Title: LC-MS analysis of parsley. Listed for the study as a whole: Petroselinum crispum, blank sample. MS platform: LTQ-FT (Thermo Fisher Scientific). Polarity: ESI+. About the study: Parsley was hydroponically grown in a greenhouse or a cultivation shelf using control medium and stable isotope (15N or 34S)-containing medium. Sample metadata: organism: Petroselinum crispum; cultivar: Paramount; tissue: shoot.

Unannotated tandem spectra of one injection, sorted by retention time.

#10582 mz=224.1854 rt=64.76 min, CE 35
165.0017 5
178.0174 6
180.0385 3
182.8162 100
206.1056 18
207.0848 85
208.0194 24

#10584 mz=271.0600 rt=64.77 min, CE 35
152.9542 47
193.0239 7
203.0852 82
210.9795 14
224.8720 17
229.0289 23
235.1308 8
243.0700 13
252.0921 11
253.1699 100

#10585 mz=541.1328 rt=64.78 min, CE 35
187.2294 16
212.8779 17
229.2137 36
230.9798 100
237.0018 12
255.1778 60
377.1964 40
494.9126 14
522.2260 19
523.0942 21

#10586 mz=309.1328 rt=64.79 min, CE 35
118.9795 17
147.0931 16
199.0458 10
203.1733 13
211.1071 8
213.0591 22
229.1432 100
245.0890 19
273.0589 11
291.1440 27

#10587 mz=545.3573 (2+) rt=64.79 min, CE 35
217.1323 3
293.3329 6
397.2603 100
423.0439 6
489.8515 3
527.1126 11
604.1953 6
622.3943 3
647.9990 4
692.2479 4

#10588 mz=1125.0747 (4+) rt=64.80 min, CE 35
657.1968 22
705.5809 7
714.0663 37
715.2557 8
1024.2397 26
1025.2667 6
1379.2377 6
1427.6107 10
1535.5142 37
1536.4540 100

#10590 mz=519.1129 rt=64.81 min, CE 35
271.0469 100
433.0643 24
475.1802 5
501.2401 3

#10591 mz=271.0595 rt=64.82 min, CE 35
145.0185 10
147.0881 8
152.9956 40
203.0392 69
211.0655 9
225.0709 25
229.0073 17
235.1470 15
243.2002 12
253.1504 100

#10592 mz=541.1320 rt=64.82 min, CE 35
211.0511 25
229.0341 24
230.9790 91
255.1162 47
273.0421 25
358.9537 30
377.2234 47
411.2928 25
481.3029 23
523.2756 100

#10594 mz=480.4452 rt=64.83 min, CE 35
354.3004 42
385.1835 48
413.4347 62
446.3890 77
447.3293 30
452.0166 34
458.2249 33
462.1960 100
463.3069 81
472.2354 37

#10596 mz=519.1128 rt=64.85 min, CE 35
271.0554 100
433.1584 21
475.2997 3
501.3335 5

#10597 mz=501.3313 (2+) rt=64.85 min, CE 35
429.2257 30
446.3151 42
472.3211 23
483.2286 42
490.3080 100
516.3505 73
517.2389 26
534.2967 69
560.3297 72
604.3568 64

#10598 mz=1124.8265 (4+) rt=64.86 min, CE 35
656.6077 12
713.6284 35
714.6733 13
1023.6046 15
1427.6370 9
1534.5660 48
1535.4508 100
1536.3525 26
1591.8566 9
1592.8568 11

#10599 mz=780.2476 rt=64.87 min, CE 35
393.1544 32
599.0588 100
613.3961 56
617.5385 62
647.1376 51
666.4773 32
719.5839 38
736.3422 39
761.4070 57
762.5850 40

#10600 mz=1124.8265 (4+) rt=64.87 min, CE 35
657.2728 14
700.2495 6
705.0543 7
705.8090 6
713.9757 45
1023.9822 22
1062.1365 7
1426.7003 8
1535.0466 100
1535.9613 85

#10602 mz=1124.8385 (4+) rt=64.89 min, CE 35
591.0430 19
657.0104 13
713.2837 36
714.4274 17
870.5405 18
1023.5928 23
1061.7850 14
1426.4320 18
1534.8730 100
1535.8817 76

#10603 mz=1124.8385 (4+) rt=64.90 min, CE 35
591.3884 7
657.2283 25
714.0969 29
714.9230 12
1024.1338 28
1379.2821 9
1380.1903 6
1430.0294 6
1534.9252 47
1535.6996 100

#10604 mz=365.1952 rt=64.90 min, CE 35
177.2034 4
185.1655 5
203.0259 17
251.0506 5
303.0824 6
307.0663 13
323.1522 8
329.3023 4
337.2263 8
347.1500 100

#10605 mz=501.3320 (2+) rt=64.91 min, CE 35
428.3200 39
472.3103 37
473.2216 33
483.1921 67
490.2926 63
516.3311 94
534.2749 100
560.2447 65
578.2441 44
604.4949 58

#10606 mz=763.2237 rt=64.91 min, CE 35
271.0722 80
519.5185 71
566.5422 74
629.1479 69
631.2913 73
632.9824 100
717.2392 82
719.5267 79
728.4196 63
745.3632 81

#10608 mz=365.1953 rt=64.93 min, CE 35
184.9230 5
229.0452 5
237.0331 5
270.1944 4
305.1456 5
307.1064 10
319.2239 4
328.9712 8
347.2140 100
356.3327 4

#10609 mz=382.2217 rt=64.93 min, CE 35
248.9654 9
266.8663 7
294.9806 7
337.2589 7
342.1905 7
350.2770 14
354.3134 8
363.4041 17
364.2450 100
365.1071 60

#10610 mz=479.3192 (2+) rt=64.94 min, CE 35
402.3031 56
446.2780 72
454.9788 73
461.2956 59
490.1865 69
516.2445 100
534.4198 84
543.1948 32
560.2884 63
604.2622 70

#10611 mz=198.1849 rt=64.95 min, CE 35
68.9854 35
81.0071 33
82.9589 100
92.9803 31
94.9758 35
97.0506 82
106.9922 48
110.9258 32
121.0448 38
127.9684 30

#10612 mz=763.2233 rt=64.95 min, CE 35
271.0005 41
381.2976 35
499.3758 51
567.2829 40
625.1486 49
630.0348 61
687.6057 47
691.5031 36
735.2221 30
745.5839 100

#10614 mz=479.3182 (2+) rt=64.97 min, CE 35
402.4073 35
446.2630 80
455.1316 52
461.0572 74
490.3420 83
516.2740 100
534.2851 58
560.4104 75
578.4062 41
604.3643 62

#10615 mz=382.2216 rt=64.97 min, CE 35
167.0536 12
180.0707 9
251.1487 8
266.1730 11
287.2720 21
298.9863 7
326.9109 13
354.6538 7
364.4142 100
365.1911 55

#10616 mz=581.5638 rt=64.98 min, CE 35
307.1368 30
350.9774 35
373.2774 28
417.0958 46
441.2326 33
481.4323 26
523.3531 67
537.3412 41
563.2277 100
564.2621 44

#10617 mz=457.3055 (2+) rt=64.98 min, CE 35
147.0201 37
402.3690 50
428.2748 68
439.2678 66
446.2492 100
472.2367 91
490.1628 64
516.3288 70
534.4486 36
560.3019 62

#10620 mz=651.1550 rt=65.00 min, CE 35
271.1187 100
433.1479 4
475.1614 4
519.2097 59
565.0521 5

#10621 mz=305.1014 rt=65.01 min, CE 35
202.9855 100

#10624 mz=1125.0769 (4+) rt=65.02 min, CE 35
657.1064 26
657.8984 8
713.5776 15
714.4947 31
1024.0167 14
1024.6354 14
1379.5549 13
1428.0043 8
1535.2133 49
1536.0734 100

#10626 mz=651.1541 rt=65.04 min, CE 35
271.0339 100
403.1642 2
433.0804 4
475.1591 2
519.1542 61
565.0655 6

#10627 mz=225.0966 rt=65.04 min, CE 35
165.0388 13
169.1312 8
179.0314 18
182.9068 17
183.9593 21
189.0744 12
197.0516 22
207.0637 100
208.0970 8
209.0803 26

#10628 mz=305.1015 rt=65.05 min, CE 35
202.9839 100

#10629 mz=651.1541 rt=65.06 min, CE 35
271.1620 94
272.1767 100
327.2360 4
433.1010 5
434.1351 7
476.1171 6
519.3921 36
520.1464 81
565.3779 8
566.2641 10

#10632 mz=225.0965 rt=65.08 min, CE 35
147.1081 5
165.0344 15
167.1342 5
178.8702 18
182.9839 7
183.9826 19
189.0567 11
197.1644 19
207.0119 100
209.1142 15

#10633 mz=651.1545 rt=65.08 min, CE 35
271.0775 100
272.1437 95
404.2877 3
434.0552 3
476.0459 5
519.0419 24
520.1868 95
566.2113 8
633.4070 3
634.3422 3

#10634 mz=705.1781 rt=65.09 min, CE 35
270.9725 40
393.2167 55
417.2271 51
557.0181 64
624.0359 90
630.4617 57
637.9962 50
669.0963 45
672.3575 62
686.4850 100

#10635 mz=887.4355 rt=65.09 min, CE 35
603.4001 6
635.3076 16
707.3069 9
725.2641 100
749.2727 3
815.4020 2
833.4767 6
851.4050 3
869.3994 3

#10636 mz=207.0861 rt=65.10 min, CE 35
88.9433 16
129.0609 17
132.9580 47
145.0361 30
146.9769 24
149.0916 48
151.0682 89
165.0515 9
176.0864 11
188.9811 100

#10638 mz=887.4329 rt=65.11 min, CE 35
603.3793 11
617.3973 3
635.3997 22
707.3382 11
724.8351 10
725.4783 100
749.2320 4
833.4409 4
851.3947 5
869.3878 4

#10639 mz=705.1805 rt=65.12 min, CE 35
440.4814 44
457.5118 42
465.4594 58
492.7501 49
582.7522 44
633.7715 40
647.1620 49
650.9834 59
677.4592 44
687.1542 100

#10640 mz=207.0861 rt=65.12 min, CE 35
89.0028 20
110.9726 10
128.8897 27
133.0854 44
144.9787 29
147.0045 22
149.0163 37
151.0484 84
179.0636 13
189.0466 100

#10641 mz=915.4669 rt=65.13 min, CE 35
631.4138 10
663.3572 15
735.3899 9
753.3153 100
777.2966 4
795.2933 3
861.4072 7
879.2870 4
897.3831 2

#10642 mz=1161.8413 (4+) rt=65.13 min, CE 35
886.6403 36
973.1907 100
981.3279 33
999.3303 46
1348.9613 58
1349.6401 76
1350.2955 83
1385.3778 43
1435.6019 68
1485.6716 40

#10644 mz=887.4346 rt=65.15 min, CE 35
604.4955 7
635.3591 6
636.4647 16
708.3571 11
725.5076 27
726.3216 100
750.2293 5
834.5331 7
852.4263 4
870.1964 4

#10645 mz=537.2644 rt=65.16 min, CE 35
355.1766 8
373.2598 100
391.1581 2
519.1393 4

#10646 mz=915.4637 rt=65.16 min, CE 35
631.3438 9
663.4972 11
735.3127 6
753.3263 100
777.3466 3
825.5084 2
843.4423 3
861.3826 6
879.4983 5

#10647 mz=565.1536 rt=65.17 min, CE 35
271.1265 100
403.2561 5
433.1712 40
546.4012 3
547.2442 3

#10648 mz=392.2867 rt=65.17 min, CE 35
139.1701 9
148.9944 100
149.9582 51
167.0097 44
167.9803 14
260.0836 10
279.8568 31
348.0121 12
374.2231 41
375.1088 21

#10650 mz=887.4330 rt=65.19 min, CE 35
604.4118 6
635.4455 5
636.4337 14
708.2851 8
725.3326 17
726.4053 100
750.4339 3
816.3859 3
834.3870 6
852.5641 4

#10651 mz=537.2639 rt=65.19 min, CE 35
355.2803 8
373.2278 100
391.1361 4
519.2322 4

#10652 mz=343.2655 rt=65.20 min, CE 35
240.2390 2
307.3032 5
325.2763 100

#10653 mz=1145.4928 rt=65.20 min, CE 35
705.4880 5
835.3579 5
853.3186 73
907.2728 6
964.6785 3
965.3044 9
982.8075 9
983.4233 100
1015.3521 30
1069.3546 4

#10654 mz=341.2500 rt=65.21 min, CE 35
109.0481 2
135.1213 3
146.9359 3
183.1745 2
191.0763 3
271.0743 2
283.2328 3
296.9408 2
305.2567 3
323.2481 100

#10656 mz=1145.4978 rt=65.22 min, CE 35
705.4044 5
852.5577 4
853.3477 53
895.1780 4
907.4030 4
965.3042 9
982.7000 9
983.3947 100
1015.3590 19
1069.3727 4

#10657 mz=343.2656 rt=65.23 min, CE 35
240.3003 8
307.2104 4
325.2283 100

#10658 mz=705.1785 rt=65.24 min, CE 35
271.1457 48
416.9927 58
596.1105 47
619.8035 48
624.4258 69
626.8596 50
646.0942 100
665.1039 59
687.4369 89
688.6249 61

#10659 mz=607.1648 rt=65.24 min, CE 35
271.0222 100
307.2558 2
329.3298 2
475.0760 53
589.3461 9

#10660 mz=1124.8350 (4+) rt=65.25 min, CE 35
648.4301 9
657.0851 17
704.7801 9
714.1213 44
1023.9780 18
1201.2935 10
1379.1459 9
1533.8724 10
1535.0648 100
1536.0326 40

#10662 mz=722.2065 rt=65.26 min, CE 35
234.9621 7
273.1957 5
296.1677 5
358.9044 14
381.4542 5
424.3606 6
536.4849 7
541.0328 100
545.4933 6
662.2959 15

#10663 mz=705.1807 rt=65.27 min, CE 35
218.8159 35
378.4012 37
470.2003 66
564.3782 36
574.1785 41
575.3692 58
647.2803 48
654.8320 36
687.3363 100
688.4477 89

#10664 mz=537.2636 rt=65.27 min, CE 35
234.1449 2
355.2802 5
356.3272 10
373.2619 67
374.2745 100
391.2859 4
392.3189 4
520.2649 5
528.9641 2

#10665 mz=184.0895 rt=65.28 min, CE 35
112.1107 2
124.0604 7
128.0713 3
129.9108 9
138.0798 3
139.9032 3
142.9112 12
148.0637 49
156.0791 3
166.0502 100

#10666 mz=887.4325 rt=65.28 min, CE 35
636.9377 11
637.6107 11
709.4623 9
725.2248 12
726.3666 16
727.2977 100
817.5712 5
835.5710 5
853.3857 8
871.2703 8

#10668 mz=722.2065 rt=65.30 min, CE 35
255.1766 15
359.1865 10
363.2460 12
540.8254 100
588.5663 12
603.5670 13
663.4703 11
685.6701 12
697.9139 13
704.2975 18

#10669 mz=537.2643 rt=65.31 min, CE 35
328.3539 2
355.2906 6
356.2607 7
373.2382 59
374.2705 100
392.2744 2
520.1317 4

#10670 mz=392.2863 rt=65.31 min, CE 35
122.9135 8
148.8714 100
150.0893 28
167.0331 27
231.2165 11
261.7816 17
279.0753 15
280.0307 21
374.3110 36
375.1296 29

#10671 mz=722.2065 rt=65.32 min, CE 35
271.0869 27
272.3262 21
300.9945 38
541.7728 82
542.4408 20
549.1687 28
588.4904 24
589.3159 25
704.6926 26
705.3533 100

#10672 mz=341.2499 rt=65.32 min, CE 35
121.0692 3
135.1064 4
147.0517 3
160.9677 3
247.1402 6
283.1524 3
294.9811 2
296.9088 2
305.3347 3
323.2212 100

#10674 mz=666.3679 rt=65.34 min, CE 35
271.2569 35
307.0916 37
325.3002 69
469.3364 100
630.3829 56
631.2761 48
634.2003 66
639.4193 53
648.4589 96
649.3087 44

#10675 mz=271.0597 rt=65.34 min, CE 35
145.0828 8
152.9814 36
192.9778 9
203.0085 67
210.8251 9
223.0983 11
225.0181 22
229.0670 23
243.1792 16
253.1442 100

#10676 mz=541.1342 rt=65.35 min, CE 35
213.0325 13
227.1315 16
231.1418 100
255.0600 59
273.1549 29
358.8555 18
375.3521 27
376.2782 54
377.1962 44
523.2264 22

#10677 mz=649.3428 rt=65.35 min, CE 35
270.9822 32
433.2221 22
449.4330 17
477.1895 25
505.5244 28
517.2053 16
527.0701 15
568.2150 67
617.3034 55
631.2278 100

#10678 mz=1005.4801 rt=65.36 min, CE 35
695.3868 66
743.0565 3
767.5250 4
825.1711 12
825.7799 3
842.7131 4
843.4017 100
857.2875 7
875.2920 3
987.3925 12

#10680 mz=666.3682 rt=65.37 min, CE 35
307.3823 22
325.2123 40
455.4343 19
469.3593 63
486.6713 34
630.4926 18
631.2820 100
634.2430 22
648.0572 76
648.8232 24

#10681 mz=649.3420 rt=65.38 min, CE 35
209.0495 10
271.0709 21
461.4896 15
553.4427 17
571.6724 9
589.8678 14
605.1627 25
617.2971 57
631.1755 100
632.0240 9

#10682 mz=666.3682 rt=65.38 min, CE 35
215.2427 26
287.1432 100
453.1011 44
455.3835 17
505.2604 26
535.1194 54
623.5146 31
632.2195 53
649.4371 22
651.9092 21

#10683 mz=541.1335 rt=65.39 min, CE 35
229.0079 27
231.1910 100
255.0779 45
273.1427 55
374.2661 23
375.2183 28
376.3116 74
377.1978 51
522.4552 20
523.3057 34

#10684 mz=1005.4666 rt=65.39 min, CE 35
677.2175 7
695.4114 61
767.2592 3
789.2889 3
807.3375 4
825.3628 19
842.6603 10
843.2815 100
857.1754 9
987.3191 5

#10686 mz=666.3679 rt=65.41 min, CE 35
233.1211 23
287.1224 64
325.2109 36
454.5264 55
455.2753 29
470.2430 100
535.1075 33
632.4649 29
648.8910 42
649.5443 38

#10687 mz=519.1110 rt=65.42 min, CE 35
271.0231 100
433.0200 22
475.1003 2
501.1241 5

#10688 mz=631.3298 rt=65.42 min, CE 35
215.2134 25
299.2538 21
307.2354 61
341.2335 38
349.4020 20
415.3056 68
433.1967 46
451.2900 100
469.2324 22
613.3912 22

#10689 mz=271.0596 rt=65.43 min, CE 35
152.9443 48
161.1062 7
203.0650 51
211.0033 13
225.0113 23
229.0099 24
235.0418 9
243.1582 18
252.2308 17
253.1763 100

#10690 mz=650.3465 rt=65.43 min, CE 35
271.2044 95
284.2786 20
308.1424 25
501.6774 51
506.2441 26
518.9719 70
524.2559 21
597.5706 59
599.8221 38
632.2016 100

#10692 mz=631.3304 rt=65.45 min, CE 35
307.2964 98
323.2811 28
341.3994 36
349.2452 48
391.2950 35
415.2672 100
433.3081 57
451.2794 80
469.2402 47
613.3903 39

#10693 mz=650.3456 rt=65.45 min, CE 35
270.9597 59
426.1775 19
433.1244 18
453.3214 19
590.4146 19
603.9441 19
614.4938 34
632.1190 100
634.2341 28
637.1417 27

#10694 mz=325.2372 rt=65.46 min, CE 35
149.0495 5
205.0895 5
215.1705 36
233.2270 68
235.1719 4
251.1332 9
268.0801 58
269.1344 100
289.2297 5
307.2144 65

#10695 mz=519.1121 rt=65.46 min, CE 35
271.0383 100
433.1614 20
475.2222 6
500.8893 4

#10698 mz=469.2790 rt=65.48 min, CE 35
185.0135 12
215.2429 36
233.1984 22
305.2996 10
307.1716 100
341.1825 12
377.3234 11
415.3726 21
433.3540 33
451.2302 66

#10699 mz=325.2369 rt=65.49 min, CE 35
135.0833 8
149.1484 5
215.1947 48
233.1286 100
251.2152 7
268.1665 64
269.2060 98
289.2608 5
297.0651 5
307.2345 67

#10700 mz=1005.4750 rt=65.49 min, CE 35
677.4284 3
695.3074 40
713.2234 3
767.3909 2
807.2472 3
825.4388 10
843.2213 100
857.1708 9
987.3492 4

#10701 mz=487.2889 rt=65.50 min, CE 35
180.9358 9
357.1832 12
389.1633 10
406.0712 15
413.3155 24
429.1369 9
441.2861 13
451.3133 11
455.3651 36
469.2904 100

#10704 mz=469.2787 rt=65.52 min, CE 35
215.1546 37
233.2776 16
299.0739 10
307.2672 100
323.2031 18
341.3777 11
359.3203 10
415.3265 29
433.2675 32
451.3260 38

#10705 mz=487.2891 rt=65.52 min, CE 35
233.0505 17
281.2818 17
297.0966 18
307.1549 20
354.9567 24
357.2646 29
399.2217 25
405.4482 23
427.4120 20
469.1645 100

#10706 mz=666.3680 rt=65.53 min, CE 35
325.1212 52
382.4626 55
392.3346 60
471.2872 79
487.2383 65
536.2819 55
572.4787 95
632.2933 91
649.6243 59
650.5441 100

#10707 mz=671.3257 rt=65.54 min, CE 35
259.0461 2
275.0988 3
305.1390 3
347.1645 13
365.1641 26
421.2198 17
509.2616 100
510.3883 12

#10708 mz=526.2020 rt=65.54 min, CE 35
194.7687 57
306.2830 42
346.2108 100
354.3810 64
364.3444 58
467.3719 46
480.2504 66
483.4344 41
508.5463 89
517.3208 50

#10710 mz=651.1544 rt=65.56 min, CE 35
271.0888 100
433.1307 5
475.2269 3
519.0309 62
565.1672 4
